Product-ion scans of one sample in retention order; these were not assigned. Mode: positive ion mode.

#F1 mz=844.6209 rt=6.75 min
#M/Z;Abund %
844.6193;100
761.5850;52
184.0732;17
786.5994;8
760.5908;6
185.0752;1
826.6678;1

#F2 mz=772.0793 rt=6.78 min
#M/Z;Abund %
184.0727;100
760.5831;56
761.5874;51
772.0687;22
185.0746;9
723.4952;8
724.4897;5
599.5070;5
600.5029;5
577.5189;4
762.5876;4
124.9988;3
504.3492;2
478.3224;2
578.5262;2
729.4863;2
186.0769;2
770.1183;2
724.5281;2
770.1641;2
146.9828;2
86.0984;1
729.4551;1
505.3431;1
599.4829;1
631.5119;1
504.3276;1

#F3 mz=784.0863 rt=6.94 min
#M/Z;Abund %
184.0735;100
782.5679;7
782.0771;6
760.5910;4
185.0735;3

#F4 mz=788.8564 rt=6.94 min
#M/Z;Abund %
184.0730;100
185.0757;46
186.0772;20
786.0894;11
124.9990;5

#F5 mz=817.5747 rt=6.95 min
#M/Z;Abund %
817.5822;100
184.0737;12
800.5728;9
506.3593;7
785.5817;6
714.4758;4
758.4862;4
758.5244;3
759.5723;3
634.5241;3
675.4469;2
603.5289;2
759.5875;2
502.3377;2
588.3515;2
758.5488;1
502.3521;1
616.3551;1
814.9752;1
655.6054;1
644.4178;1
637.5961;1
634.5526;1
572.3167;1
815.5535;1
734.5646;1
732.4583;1
686.4500;1
675.9245;1
665.4667;1
634.4796;1
630.3739;1
590.3508;1
759.5408;1

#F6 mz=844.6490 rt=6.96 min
#M/Z;Abund %
786.5995;100
844.6445;31
184.0729;11

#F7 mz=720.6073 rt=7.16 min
#M/Z;Abund %
579.5344;100
184.0730;53
718.2819;2

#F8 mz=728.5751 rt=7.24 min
#M/Z;Abund %
337.2731;100
339.2890;95
390.2768;58
392.2929;54
587.5396;50
710.5443;5
460.2787;5
294.3140;5
462.2915;4
307.3009;4
466.3290;3

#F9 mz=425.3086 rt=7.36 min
#M/Z;Abund %
425.3098;100
162.9462;16
262.2537;12
416.3075;9
264.2653;8
416.2906;6
222.0175;4
402.3027;2
127.1556;1
222.0294;1
79.0556;1
184.0715;1

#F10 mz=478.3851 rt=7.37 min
#M/Z;Abund %
88.1139;100
478.3898;83
371.1009;9
297.0990;5
443.3136;4
337.2772;4
337.2953;4
223.0639;3
222.0921;2
67.0544;2
355.2269;1

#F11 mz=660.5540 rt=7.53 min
#M/Z;Abund %
660.5594;100
643.5280;91
625.5237;63
339.2883;43
369.3499;13
339.3120;11
625.4824;11
361.2782;11
269.2326;10
287.2397;9
625.5555;8
363.3173;8
337.2770;7
389.2982;5
363.2863;5
361.2654;5
81.0736;4
643.5591;3
151.1499;3
330.0869;3
311.2566;3
95.0911;2
337.3043;2
175.1667;2
641.4805;2
159.1208;2
149.1376;2
289.2717;1
203.1726;1
145.1052;1

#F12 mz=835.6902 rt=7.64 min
#M/Z;Abund %
776.5951;100
652.6019;59
833.0043;3

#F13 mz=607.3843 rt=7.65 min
#M/Z;Abund %
607.3911;100
495.2638;58
551.3268;51
439.2029;20
383.1342;9
327.0783;6
551.4103;1
493.6810;1
383.1683;1

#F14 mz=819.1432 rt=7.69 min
#M/Z;Abund %
819.1482;100
184.0725;10
760.5834;10
760.6251;8
790.1107;6
810.6366;5
801.6599;5
636.6246;3
613.5524;2
802.6154;2
760.4739;2
638.5795;2
815.6653;2
759.5267;2
815.6373;2
802.6653;2
788.6077;2
630.6345;1
604.6263;1
586.5849;1
519.3785;1
789.6129;1
760.5245;1
760.5549;1
185.0755;1
612.6053;1
604.6003;1
502.3191;1
162.9710;1
817.0125;1
186.0825;1

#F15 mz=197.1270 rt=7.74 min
#M/Z;Abund %
197.1292;100
155.0846;85
113.0341;50
113.0471;32
114.9496;24
155.0918;20
155.1200;20
141.0925;18
113.0763;17
113.9558;14
155.9746;13
134.0723;12
154.9776;10
127.0454;9
127.0804;9
57.0709;8
68.0181;6
96.0467;5
85.0715;5
155.1144;3
154.1056;3

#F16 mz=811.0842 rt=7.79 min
#M/Z;Abund %
751.5762;100
627.5836;65
184.0748;34
752.5790;19
792.6805;13
626.5734;9
628.6003;9
787.6669;8
808.0585;6
750.5862;5
630.6026;5
264.2758;4
630.6247;4
793.6911;4
750.5603;4
811.0809;4
264.2600;4
146.9812;3
792.6528;3
630.6498;3
628.5665;3
792.7450;3
185.0739;2

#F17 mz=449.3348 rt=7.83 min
#M/Z;Abund %
449.3344;100
59.0638;43
419.3210;22
428.7996;6
419.3388;6
419.2922;4
366.2118;3
350.3435;3
162.9480;2
410.3239;2
366.2536;2
264.2724;2

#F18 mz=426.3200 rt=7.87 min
#M/Z;Abund %
426.3247;100
162.9476;27
417.3154;27
409.2757;11
409.4016;11
409.2517;9
101.0601;7
222.0291;6
222.0170;4
262.2519;3
118.9221;2

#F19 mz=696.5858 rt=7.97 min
#M/Z;Abund %
696.5898;100
581.5471;37
369.3529;19
311.2950;14
577.5180;12
679.5695;4
540.4764;3
577.5512;3
328.2401;3
102.1410;3
311.3197;2
423.3188;2
397.2986;2
100.1140;2
551.4911;2
147.1142;2
579.5193;2
397.2727;2
273.2693;1
577.4882;1
395.2736;1
311.2193;1
177.1601;1

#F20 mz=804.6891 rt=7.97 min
#M/Z;Abund %
804.6944;100
184.0722;13
185.0755;5
186.0778;4
621.4814;3
413.2637;2
414.2710;2
769.6346;1
786.6846;1
745.4632;1
769.6105;1
369.3507;1
745.4838;1
603.5467;1
769.6780;1
663.5718;1

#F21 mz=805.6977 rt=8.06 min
#M/Z;Abund %
805.6946;100
184.0728;13
186.0760;6
787.6794;5
185.0766;5
802.6688;4
746.4731;3
414.2690;3
801.6482;2
764.6082;2
801.6913;2
640.5898;2
415.2752;1
413.2701;1
187.0807;1
750.5723;1
184.0971;1
641.6138;1
146.9727;1
803.1442;1
787.5963;1
100.1077;1

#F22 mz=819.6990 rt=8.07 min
#M/Z;Abund %
760.6079;100
761.5811;88
184.0713;88
801.6649;56
578.5235;54
760.6338;50
636.6290;43
760.5312;39
760.5858;35
606.6035;28
577.5406;27
761.6273;23
760.6614;23
653.6086;22
86.0953;13
125.0115;13
186.0773;12
185.0740;10

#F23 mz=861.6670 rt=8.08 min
#M/Z;Abund %
861.6722;100
823.6671;18
764.6017;12
802.6160;9
831.6389;8
678.6071;7
640.5910;7
839.5919;4
824.6675;4
803.6983;3
831.6628;3
823.7262;3
802.5734;3
640.6176;3
802.5596;2
823.6237;2
184.0717;2
678.5565;2
765.6027;2
803.6732;2
802.1015;1
832.1425;1
764.5718;1
824.6960;1
835.6442;1
821.6635;1
601.3924;1
858.9251;1
843.6132;1
774.6615;1
765.6603;1
600.5958;1

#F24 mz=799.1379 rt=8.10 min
#M/Z;Abund %
780.6664;100
618.6234;72
781.6820;65
264.2675;49
184.0718;24
600.6067;14
265.2764;13
619.6375;13
780.7138;9
619.6058;9
282.2853;9
619.6234;9
602.6133;7
799.1285;7
636.6427;6
250.2508;5
601.6215;4
354.3697;4
252.2679;3
588.5734;2
797.1606;2
636.6068;2
637.6097;1
247.2645;1
185.0814;1
589.6036;1

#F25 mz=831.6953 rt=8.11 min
#M/Z;Abund %
831.6934;100
669.6583;17
184.0725;12
651.6472;7
668.6593;1
650.6489;1
633.6234;1
824.6810;1
796.6670;1

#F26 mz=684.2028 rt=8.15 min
#M/Z;Abund %
684.2003;100
429.0876;26
341.0181;20
355.0703;12
221.0753;5
281.0526;3
207.0392;3
295.1065;2
400.9865;2
221.0902;2
415.0602;2
489.0364;2
266.9840;2
668.5976;1
489.0607;1
267.0117;1
207.0260;1
149.0424;1
147.0616;1
474.9901;1
475.0208;1
648.6761;1
147.0860;1
221.1053;1

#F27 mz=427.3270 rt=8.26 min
#M/Z;Abund %
427.3265;100
418.3235;55
185.1183;23
162.9462;13
344.9808;13
162.9610;12
410.4005;11
315.2493;10
264.2650;9
264.2829;9
418.3088;8
222.0117;8
222.0275;6
121.1019;5
297.2314;4
139.1098;3

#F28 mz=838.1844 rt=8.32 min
#M/Z;Abund %
779.6120;100
778.6060;84
654.6142;58
655.6158;50
838.1829;10
835.9965;2
632.6317;1
834.9841;1
146.9819;1
614.6292;1

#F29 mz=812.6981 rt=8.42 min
#M/Z;Abund %
794.6880;100
184.0733;65
632.6307;49
264.2688;22
671.6308;16
614.6248;14
650.6446;6
616.6302;3
753.5444;3
753.6019;3

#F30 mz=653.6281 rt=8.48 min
#M/Z;Abund %
635.6217;100
635.6561;53
653.6311;33
617.6028;25
618.5468;15
264.2720;13
285.1530;10
644.6095;5

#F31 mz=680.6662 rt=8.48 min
#M/Z;Abund %
680.6606;100
383.3145;56
369.3494;46
663.4435;42
463.3837;40
381.3003;36
547.4750;30
491.4038;21
435.3501;20
575.4974;19
663.5608;18
519.4393;16
407.3124;15
295.2272;10
491.4236;10
663.4796;9
263.2342;8
493.4402;8
551.3292;7
59.0643;7
645.5684;7
437.3668;7
437.3455;6
551.3420;5
409.3391;5
663.6008;5
547.4482;5
495.2545;5
575.5172;5
409.3503;5
493.4157;4
161.1305;4
383.3578;4
580.4951;3
257.2273;3
409.3310;3

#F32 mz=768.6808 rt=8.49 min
#M/Z;Abund %
768.6844;100
88.1126;17
184.0715;6
766.1895;4
627.5430;3
579.5518;3
468.3804;2
369.3435;2
282.2858;2
310.3061;2
495.3966;1
494.3981;1
579.5214;1
509.4335;1
709.5114;1
369.3771;1
361.2625;1
494.3699;1
481.4134;1
709.5291;1

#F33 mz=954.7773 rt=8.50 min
#M/Z;Abund %
954.7660;100
919.7288;13
577.5227;12
901.7126;8
901.7440;6
601.5150;3
663.5047;2
639.5291;2
639.4863;2
771.6602;2
821.6453;1
919.7772;1
936.7466;1
565.4189;1
767.6165;1
615.5142;1
589.4936;1
575.5239;1
937.7702;1
603.5283;1
575.4954;1
837.6630;1
637.4832;1
936.6708;1
909.7181;1
900.7833;1
575.4816;1
795.6190;1
777.6156;1
625.5397;1
717.5590;1
437.3348;1
637.5000;1
463.3497;1
901.6698;1
617.4993;1

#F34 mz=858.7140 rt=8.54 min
#M/Z;Abund %
858.7033;100
823.6792;29
840.7156;7
569.4727;4
696.6803;3
184.0704;3
615.4877;3
763.5175;3
678.6572;3
547.4677;3
852.6684;2
805.6619;2
852.6980;2
678.7032;2
259.2018;2
855.8779;2
841.6857;2
799.4882;2
793.5528;2
763.5721;2
545.4650;2
653.5469;2
575.5356;2
815.7026;1
797.8029;1
602.5288;1
595.4658;1
184.0912;1
775.5454;1
599.5201;1
595.4836;1
261.2212;1
567.4310;1
245.2470;1
241.1880;1
263.2680;1

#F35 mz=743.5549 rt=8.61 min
#M/Z;Abund %
743.5582;100
537.3915;14
577.4241;12
599.4376;7
559.4113;6
551.4056;4
613.4541;3
591.4368;3
375.2125;3
573.4265;3
191.0713;1
708.5299;1
613.4826;1
658.6137;1
169.0475;1
209.0797;1
245.1130;1
205.0815;1
231.0960;1
223.0917;1
183.0616;1
599.4959;1
231.1114;1
369.3553;1
551.4323;1
725.5334;1

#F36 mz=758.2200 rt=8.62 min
#M/Z;Abund %
758.2200;100
281.0505;15
184.0728;11
503.1072;11
429.0889;7
341.0177;7
355.0721;5
415.0366;5
221.0849;3
326.9655;2
207.0325;2
147.0645;2
295.1010;1
267.0012;1

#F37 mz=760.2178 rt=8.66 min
#M/Z;Abund %
760.2235;100
184.0722;80
659.6063;8
281.0536;7
185.0742;5
505.1086;5
429.0883;5
503.0973;4
504.1169;4
222.0878;3
355.0736;3
221.0872;3
147.0669;3
343.0084;3
125.0001;3
357.0639;2
283.0435;2
341.0109;2

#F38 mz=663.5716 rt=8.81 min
#M/Z;Abund %
663.5624;100
645.6347;64
369.3609;21
645.5541;13
263.2574;12
495.2798;11
549.4692;7
262.2552;7
607.3814;7
551.3364;6
627.6241;6
393.3572;4
369.3426;3
645.6977;3
576.4267;3
439.2035;3
532.3976;3
263.2731;2
495.2420;2
551.3143;2
295.2292;2
290.2786;2
615.6332;2
147.1186;2
277.2156;2
491.4699;2
273.2616;2
367.3463;2
161.1327;1
278.2833;1
607.4119;1
187.1498;1
143.0893;1
133.0961;1
291.2959;1
95.0872;1

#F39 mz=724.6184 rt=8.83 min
#M/Z;Abund %
724.6234;100
369.3508;21
370.3607;3
707.4939;2
722.3348;2
189.1656;1
243.2128;1
671.5850;1
664.5363;1
664.4711;1
311.2297;1
355.1960;1
321.2388;1
215.1789;1
149.1337;1
633.6234;1
303.2254;1
273.2691;1
371.3521;1
722.2778;1
706.6252;1
371.3717;1

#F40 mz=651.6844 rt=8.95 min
#M/Z;Abund %
633.6373;100
264.2676;24
265.2713;18
615.6240;10
282.2799;3
283.2802;3
603.6251;3
252.2698;2
253.2701;1

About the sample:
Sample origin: Homo sapiens
Material: plasma
Study: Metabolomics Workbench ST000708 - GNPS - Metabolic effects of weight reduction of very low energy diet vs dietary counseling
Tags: Metabolomics Workbench, ST000708, MS analysis
Accession: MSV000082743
